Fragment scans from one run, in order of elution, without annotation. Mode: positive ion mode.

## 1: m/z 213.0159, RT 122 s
90.0456 (5), 118.0413 (6), 168.9646 (8), 170.9627 (8), 196.9587 (6), 197.9659 (5), 203.0121 (14), 204.0100 (31), 205.0099 (14), 211.1441 (8), 213.0157 (100)

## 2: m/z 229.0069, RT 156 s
86.0963 (4), 92.0260 (21), 94.0229 (7), 118.0409 (3), 197.9669 (8), 199.9647 (8), 229.0066 (100)

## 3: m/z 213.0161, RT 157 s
86.0963 (8), 87.1043 (14), 90.0458 (5), 118.0412 (6), 119.0482 (6), 168.9641 (5), 170.9625 (6), 196.9595 (4), 197.9661 (12), 198.9574 (4), 199.9648 (10), 203.0121 (18), 204.0103 (39), 205.0097 (18), 211.1439 (16), 213.0160 (100)

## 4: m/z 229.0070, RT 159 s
86.0964 (3), 92.0261 (19), 94.0229 (6), 197.9666 (8), 199.9657 (8), 229.0072 (100)

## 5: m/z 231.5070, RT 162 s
92.0258 (14), 94.0230 (9), 199.9649 (9), 229.0068 (25), 230.0058 (100)

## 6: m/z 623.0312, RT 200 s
393.9718 (37), 477.9892 (41), 540.0060 (77), 623.0322 (100)

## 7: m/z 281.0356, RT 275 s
68.0500 (1), 69.0451 (1), 83.0600 (2), 86.0966 (2), 93.0447 (2), 96.0556 (11), 97.0634 (11), 98.0711 (11), 109.0634 (20), 110.0711 (100), 111.0747 (5), 127.0975 (6), 153.0765 (3), 281.0357 (66)

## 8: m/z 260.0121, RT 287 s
68.0495 (2), 69.0450 (1), 83.0606 (2), 93.0446 (2), 95.0606 (2), 96.0560 (4), 97.0632 (5), 98.0713 (9), 109.0635 (9), 110.0712 (100), 111.0743 (5), 112.1129 (1), 127.0976 (5), 153.0769 (4), 163.0796 (1), 260.0124 (27)

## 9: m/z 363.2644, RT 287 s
110.0711 (7), 294.8788 (12), 296.8770 (7), 363.2645 (100)

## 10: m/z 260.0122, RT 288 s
68.0496 (2), 69.0449 (2), 83.0604 (3), 84.0808 (1), 93.0447 (2), 95.0604 (1), 96.0556 (4), 97.0632 (5), 98.0710 (9), 109.0632 (8), 110.0711 (100), 111.0740 (6), 112.1121 (1), 127.0975 (4), 153.0768 (5), 163.0795 (1), 260.0119 (25)

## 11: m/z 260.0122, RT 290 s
68.0494 (2), 83.0605 (2), 84.0807 (3), 86.0964 (2), 93.0449 (2), 96.0555 (4), 97.0633 (5), 98.0712 (9), 109.0637 (8), 110.0712 (100), 111.0738 (5), 112.1123 (3), 127.0975 (4), 153.0764 (4), 157.1700 (2), 239.0322 (2), 240.0310 (2), 258.1852 (2), 260.0118 (24)

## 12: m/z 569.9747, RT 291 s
70.0654 (2), 125.0707 (1), 134.0592 (3), 154.0737 (4), 162.0907 (12), 163.0944 (2), 191.1170 (4), 272.9766 (8), 273.9800 (1), 316.1652 (14), 317.1669 (3), 387.8680 (1), 512.9146 (1), 569.9733 (100)

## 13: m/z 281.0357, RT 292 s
68.0498 (1), 69.0450 (1), 83.0605 (2), 86.0966 (2), 93.0449 (2), 96.0556 (12), 97.0633 (11), 98.0712 (11), 109.0634 (20), 110.0712 (100), 111.0745 (6), 127.0979 (6), 153.0771 (3), 281.0355 (76)

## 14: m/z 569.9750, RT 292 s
134.0598 (2), 154.0738 (4), 162.0913 (13), 191.1176 (3), 272.9777 (7), 316.1656 (14), 317.1686 (3), 569.9741 (100)

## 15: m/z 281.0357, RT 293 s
68.0498 (2), 69.0451 (2), 83.0604 (3), 86.0967 (2), 93.0448 (2), 96.0556 (12), 97.0633 (12), 98.0711 (12), 109.0633 (20), 110.0711 (100), 110.1507 (1), 111.0743 (6), 127.0976 (6), 153.0770 (3), 281.0353 (64)

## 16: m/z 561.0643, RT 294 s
86.0965 (19), 87.0998 (1), 96.0555 (2), 100.1119 (1), 109.0634 (8), 110.0713 (11), 123.0783 (1), 124.0868 (11), 140.0371 (1), 141.1130 (1), 153.0764 (2), 167.0928 (1), 388.9857 (15), 389.9890 (2), 390.9836 (28), 391.9884 (4), 392.9814 (13), 393.9863 (1), 404.9800 (3), 406.9785 (4), 408.9775 (3), 501.9933 (1), 543.0542 (1), 559.0656 (50), 561.0636 (100)

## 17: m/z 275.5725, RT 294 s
86.0963 (57), 96.0557 (12), 97.0634 (10), 98.0712 (12), 109.0634 (18), 110.0711 (100), 111.0744 (5), 127.0978 (6), 153.0751 (4), 204.0115 (4), 252.0640 (7), 253.0787 (15), 254.0778 (14), 266.0811 (12), 273.0289 (7), 274.0275 (44)

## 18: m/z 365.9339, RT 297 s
95.0603 (19), 110.0709 (8), 112.0873 (6), 122.0709 (9), 224.9910 (7), 245.0704 (6), 294.8790 (7), 365.9331 (100)

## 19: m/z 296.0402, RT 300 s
82.0525 (4), 96.0557 (11), 97.0632 (5), 110.0709 (12), 123.0668 (5), 124.0508 (7), 124.0743 (7), 125.0820 (15), 126.0665 (6), 144.9471 (4), 151.0615 (17), 279.0293 (42), 280.0276 (100), 281.0271 (46), 296.0405 (22)

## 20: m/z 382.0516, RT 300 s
83.0600 (1), 97.0633 (1), 98.0713 (3), 110.0712 (100), 111.0741 (5), 127.0982 (2), 153.0766 (2), 363.9532 (1), 365.9515 (3), 379.9548 (3), 382.0508 (41)

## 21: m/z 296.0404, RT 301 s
96.0555 (17), 97.0631 (6), 108.0554 (5), 110.0715 (25), 124.0505 (5), 124.0749 (7), 125.0827 (11), 126.0662 (10), 140.0815 (6), 151.0612 (12), 279.0293 (45), 280.0278 (100), 281.0274 (42), 296.0406 (37)

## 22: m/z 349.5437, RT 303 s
96.0557 (26), 98.0711 (19), 110.0717 (47), 122.0710 (28), 124.0867 (14), 125.0823 (100), 140.0370 (19), 153.1135 (23), 202.0644 (20), 220.0624 (30), 233.0704 (51), 290.0923 (37), 292.8807 (31), 294.8786 (37), 296.8770 (19)

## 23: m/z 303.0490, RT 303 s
80.0496 (2), 86.0967 (1), 95.0602 (2), 96.0556 (2), 100.1117 (2), 109.0638 (1), 110.0712 (10), 112.0507 (2), 122.0713 (40), 123.0746 (3), 124.0506 (100), 125.0529 (6), 126.0665 (2), 140.0818 (3), 165.0876 (6), 195.0992 (6), 250.9939 (1), 279.0295 (2), 280.0282 (3), 286.0368 (12), 287.0357 (23), 288.0334 (14), 289.0300 (3), 294.8795 (1), 295.0431 (1), 296.0417 (2)

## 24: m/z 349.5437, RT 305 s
96.0555 (22), 98.0714 (53), 110.0713 (89), 122.0713 (31), 124.0869 (21), 125.0820 (100), 127.0979 (30), 153.1137 (42), 160.0868 (24), 202.0648 (17), 220.0632 (34), 233.0705 (50), 235.1190 (16), 280.0277 (15), 290.0919 (47), 292.8817 (37), 294.8788 (76), 296.8764 (65)

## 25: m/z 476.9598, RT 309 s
68.0497 (4), 82.0525 (3), 83.0602 (3), 94.0528 (2), 95.0603 (100), 96.0636 (7), 112.0868 (41), 113.0895 (2), 138.0659 (60), 139.0688 (4), 165.0767 (13), 170.9441 (2), 172.9418 (1), 276.8861 (1), 278.8838 (2), 280.8817 (1), 292.8805 (10), 293.8833 (1), 294.8785 (21), 295.8825 (2), 296.8767 (10), 319.8745 (2), 456.9500 (3), 458.9479 (5), 460.9460 (2), 474.9604 (25), 476.9584 (62)

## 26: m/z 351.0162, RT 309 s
96.0557 (13), 97.0634 (11), 98.0714 (70), 109.0633 (8), 110.0711 (100), 124.0868 (25), 125.0822 (8), 127.0978 (54), 133.0626 (9), 141.1133 (9), 153.0769 (9), 167.0928 (25), 170.9440 (7), 194.1044 (11), 217.0464 (8), 223.0492 (8), 232.0472 (9), 238.0512 (14), 262.0215 (9), 263.0196 (18), 264.0183 (9), 274.0316 (8), 292.8807 (36), 294.8785 (68), 296.8768 (35), 305.9128 (9), 307.9101 (10), 351.0156 (11)

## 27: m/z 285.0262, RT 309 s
97.0633 (9), 98.0712 (100), 109.0633 (12), 110.0711 (61), 111.0761 (7), 124.0507 (34), 127.0978 (57), 135.0663 (27), 136.0740 (28), 137.0809 (12), 146.0851 (10), 153.0772 (7), 198.1859 (7), 270.0150 (11), 271.0137 (16), 272.0127 (6), 285.0264 (27)

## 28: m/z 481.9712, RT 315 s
68.0497 (3), 82.0527 (3), 83.0601 (2), 94.0527 (2), 95.0605 (100), 96.0636 (10), 112.0869 (38), 113.0899 (3), 138.0662 (53), 139.0691 (6), 144.9470 (1), 165.0770 (11), 166.0804 (2), 172.9422 (2), 187.9653 (1), 253.8590 (1), 268.8820 (2), 280.8821 (4), 296.8770 (35), 297.8801 (4), 321.8723 (3), 334.8566 (1), 460.9470 (9), 461.9504 (3), 478.9578 (93), 479.9605 (25)

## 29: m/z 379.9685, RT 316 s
110.0713 (4), 175.0756 (3), 377.9697 (45), 379.9681 (100)

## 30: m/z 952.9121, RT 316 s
95.0604 (25), 112.0871 (35), 113.0891 (2), 138.0662 (52), 139.0694 (3), 165.0773 (13), 166.0804 (2), 292.8807 (6), 294.8791 (14), 296.8762 (5), 456.9510 (2), 458.9485 (4), 460.9475 (2), 474.9611 (49), 475.9643 (10), 476.9591 (100), 477.9627 (17), 478.9575 (42), 479.9603 (6)

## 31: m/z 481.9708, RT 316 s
68.0497 (3), 82.0527 (2), 83.0602 (2), 94.0525 (2), 95.0604 (100), 96.0637 (11), 112.0869 (36), 113.0900 (4), 138.0660 (53), 139.0689 (6), 144.9471 (1), 165.0769 (12), 166.0798 (1), 172.9418 (3), 187.9654 (1), 253.8588 (1), 268.8818 (2), 280.8819 (4), 296.8766 (35), 297.8802 (4), 321.8724 (3), 334.8566 (1), 460.9466 (9), 461.9500 (2), 478.9572 (91), 479.9599 (25)

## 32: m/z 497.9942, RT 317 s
110.0709 (5), 116.0706 (26), 159.0760 (6), 495.9976 (49), 497.9948 (100)

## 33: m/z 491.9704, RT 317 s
69.0450 (1), 83.0604 (1), 93.0451 (2), 96.0557 (1), 97.0634 (2), 98.0714 (5), 109.0635 (4), 110.0713 (100), 111.0742 (5), 127.0978 (4), 153.0768 (9), 294.8783 (2), 489.9715 (12), 491.9698 (30)

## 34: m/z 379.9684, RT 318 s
110.0713 (6), 377.9697 (47), 379.9678 (100)

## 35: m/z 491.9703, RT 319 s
69.0450 (1), 83.0604 (2), 93.0448 (1), 96.0556 (1), 97.0635 (2), 98.0711 (5), 109.0633 (4), 110.0712 (100), 111.0742 (6), 127.0976 (4), 153.0769 (9), 294.8794 (1), 473.9594 (1), 489.9714 (14), 491.9695 (33)

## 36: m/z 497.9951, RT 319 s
110.0714 (49), 111.0741 (24), 116.0706 (25), 131.0943 (4), 159.0771 (5), 282.9969 (5), 494.9706 (34), 495.9958 (53), 497.9944 (100)

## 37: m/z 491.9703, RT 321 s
69.0450 (2), 83.0606 (2), 93.0448 (1), 96.0558 (1), 97.0636 (2), 98.0712 (6), 109.0635 (5), 110.0712 (100), 111.0741 (6), 127.0978 (4), 153.0770 (10), 180.0881 (1), 294.8785 (2), 473.9598 (1), 489.9719 (16), 491.9699 (38)

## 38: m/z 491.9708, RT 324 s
68.0498 (3), 69.0450 (4), 83.0606 (5), 93.0449 (4), 96.0558 (3), 97.0635 (6), 98.0713 (15), 108.0557 (1), 109.0635 (12), 110.0716 (100), 110.1371 (2), 110.1506 (3), 111.0741 (14), 125.0821 (2), 127.0977 (10), 151.0614 (1), 153.0770 (23), 154.0800 (2), 180.0879 (2), 196.0828 (3), 292.8810 (2), 294.8792 (4), 296.8773 (2), 471.9615 (1), 473.9595 (3), 475.9581 (1), 489.9721 (45), 491.9711 (52)

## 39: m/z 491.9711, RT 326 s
68.0498 (3), 69.0450 (5), 83.0606 (5), 93.0450 (5), 96.0557 (3), 97.0635 (7), 98.0713 (17), 109.0635 (14), 110.0717 (100), 110.1373 (2), 110.1506 (3), 111.0741 (16), 125.0823 (2), 127.0978 (12), 151.0616 (2), 153.0770 (26), 154.0799 (2), 180.0881 (3), 196.0831 (3), 278.8845 (1), 292.8814 (2), 294.8795 (5), 296.8774 (2), 471.9615 (2), 473.9597 (4), 475.9578 (2), 489.9722 (48), 491.9716 (51)

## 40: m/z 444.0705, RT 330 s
96.0555 (24), 97.0632 (6), 110.0715 (22), 124.0867 (100), 125.0891 (5), 139.0978 (15), 141.1137 (29), 167.0925 (44), 194.1030 (9), 230.9652 (13), 232.9634 (13), 442.0724 (68), 444.0710 (75)

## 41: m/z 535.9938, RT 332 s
80.0495 (9), 96.0556 (3), 99.0554 (2), 110.0712 (16), 112.0506 (2), 122.0712 (100), 123.0742 (7), 124.0505 (50), 124.0870 (5), 125.0535 (3), 126.0661 (4), 136.0869 (4), 138.0666 (4), 152.0818 (6), 167.0924 (2), 169.0723 (5), 195.0876 (8), 292.8816 (2), 294.8792 (3), 501.9722 (16), 502.9743 (3), 503.9693 (31), 504.9721 (5), 505.9644 (18), 506.9675 (3), 519.9765 (2), 533.9849 (5), 535.9926 (5)

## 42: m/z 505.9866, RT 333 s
80.0501 (4), 82.0656 (8), 83.0484 (2), 96.0559 (63), 97.0635 (36), 107.0608 (2), 110.0715 (67), 111.0754 (4), 122.0715 (23), 123.0782 (4), 124.0510 (2), 124.0874 (96), 125.0902 (15), 140.1058 (2), 141.1137 (39), 142.1162 (2), 167.0930 (100), 168.0960 (9), 194.1040 (14), 210.0990 (14), 278.8847 (3), 292.8817 (11), 294.8796 (22), 295.8837 (2), 296.8777 (10), 487.9763 (3), 503.9889 (83), 505.9884 (86)

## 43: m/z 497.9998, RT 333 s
72.0812 (4), 73.0643 (2), 86.0715 (2), 87.0793 (4), 97.0762 (3), 98.0605 (16), 100.0872 (3), 110.0716 (10), 111.0742 (4), 114.1030 (5), 115.0871 (3), 124.0875 (2), 131.1295 (4), 141.0658 (2), 157.1088 (20), 158.1114 (2), 184.1195 (2), 200.1148 (8), 278.8846 (2), 294.8796 (14), 296.8775 (7), 319.8750 (3), 332.8598 (2), 436.9539 (2), 494.9734 (8), 495.0052 (5), 496.0025 (100), 498.0008 (54)

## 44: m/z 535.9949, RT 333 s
80.0498 (9), 96.0560 (2), 110.0716 (14), 112.0509 (1), 122.0715 (100), 123.0745 (7), 124.0508 (40), 124.0871 (1), 125.0540 (2), 126.0663 (2), 138.0662 (1), 152.0822 (3), 165.0772 (1), 167.0933 (1), 169.0727 (1), 195.0883 (4), 294.8799 (2), 501.9736 (15), 502.9768 (3), 503.9708 (31), 504.9742 (6), 505.9659 (17), 506.9698 (3), 533.9888 (3), 535.9955 (4)

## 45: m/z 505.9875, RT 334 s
80.0500 (4), 82.0656 (10), 83.0485 (3), 96.0560 (69), 97.0636 (41), 107.0610 (2), 110.0716 (74), 111.0757 (5), 122.0716 (27), 123.0782 (4), 124.0877 (90), 125.0726 (2), 125.0902 (17), 139.0982 (2), 140.1058 (2), 141.1137 (46), 142.1165 (3), 167.0931 (100), 168.0959 (10), 194.1042 (15), 210.0992 (15), 278.8848 (4), 292.8820 (12), 294.8798 (25), 296.8780 (11), 487.9766 (4), 503.9893 (77), 505.9893 (78)

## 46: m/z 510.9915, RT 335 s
80.0499 (2), 82.0655 (3), 96.0559 (26), 97.0634 (13), 98.0666 (1), 110.0715 (27), 111.0747 (3), 122.0716 (9), 123.0774 (2), 124.0872 (89), 125.0900 (11), 141.1138 (15), 142.1164 (2), 167.0931 (40), 168.0957 (6), 194.1041 (5), 210.0991 (5), 280.8824 (2), 296.8776 (15), 297.8810 (2), 489.9750 (2), 507.9861 (100), 508.1530 (1), 508.2806 (1), 508.9883 (45)

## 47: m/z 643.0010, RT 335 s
122.0714 (2), 125.0832 (3), 139.0984 (3), 140.0385 (3), 153.1139 (2), 165.0780 (2), 195.1118 (3), 196.1189 (2), 220.0637 (3), 233.0719 (4), 302.0929 (3), 304.1083 (100), 305.1110 (13), 306.1056 (5), 331.1193 (17), 332.1221 (3), 641.0051 (4), 643.0027 (7)

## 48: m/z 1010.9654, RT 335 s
97.0643 (1), 110.0716 (4), 122.0716 (5), 124.0872 (13), 125.0898 (1), 141.1138 (15), 167.0933 (20), 168.0960 (1), 194.1044 (4), 210.0989 (1), 292.8806 (1), 294.8794 (2), 487.9778 (1), 503.9893 (49), 504.9923 (9), 505.9873 (100), 506.9902 (18), 507.9857 (42), 508.9885 (7)

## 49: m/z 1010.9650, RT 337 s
96.0557 (1), 110.0712 (5), 122.0712 (6), 124.0869 (14), 141.1135 (16), 167.0928 (22), 168.0957 (1), 194.1039 (4), 210.0986 (1), 292.8806 (1), 294.8798 (2), 296.8767 (1), 487.9759 (1), 503.9878 (48), 504.9904 (9), 505.9858 (100), 506.9888 (18), 507.9840 (43), 508.9874 (6)

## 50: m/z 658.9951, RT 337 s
108.0581 (5), 140.0376 (6), 152.0480 (5), 165.1136 (6), 245.0703 (72), 246.0553 (7), 259.0881 (6), 278.0806 (6), 288.0770 (28), 302.0920 (11), 315.0878 (14), 320.1026 (100), 321.1050 (17), 322.1011 (6), 347.1150 (19), 656.9979 (9), 658.9976 (27)

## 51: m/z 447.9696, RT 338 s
68.0503 (1), 83.0608 (4), 95.0607 (100), 96.0637 (6), 112.0873 (47), 113.0898 (2), 122.0717 (14), 130.0780 (1), 138.0664 (3), 139.0982 (16), 198.9755 (3), 200.9740 (2), 227.9781 (1), 254.0553 (1), 445.9716 (36), 447.9699 (80)

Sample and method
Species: Iotrochota (sponge)
Preparation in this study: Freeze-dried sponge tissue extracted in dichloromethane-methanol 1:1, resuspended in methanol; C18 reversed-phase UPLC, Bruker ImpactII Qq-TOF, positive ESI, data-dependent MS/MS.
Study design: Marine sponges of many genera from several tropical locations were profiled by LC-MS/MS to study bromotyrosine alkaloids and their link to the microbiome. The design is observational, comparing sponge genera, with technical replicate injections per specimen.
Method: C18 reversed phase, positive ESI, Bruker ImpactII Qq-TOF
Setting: Solomon Islands
Extract: dichloromethane-methanol (1:1)
Material: frozen sponge tissue
Data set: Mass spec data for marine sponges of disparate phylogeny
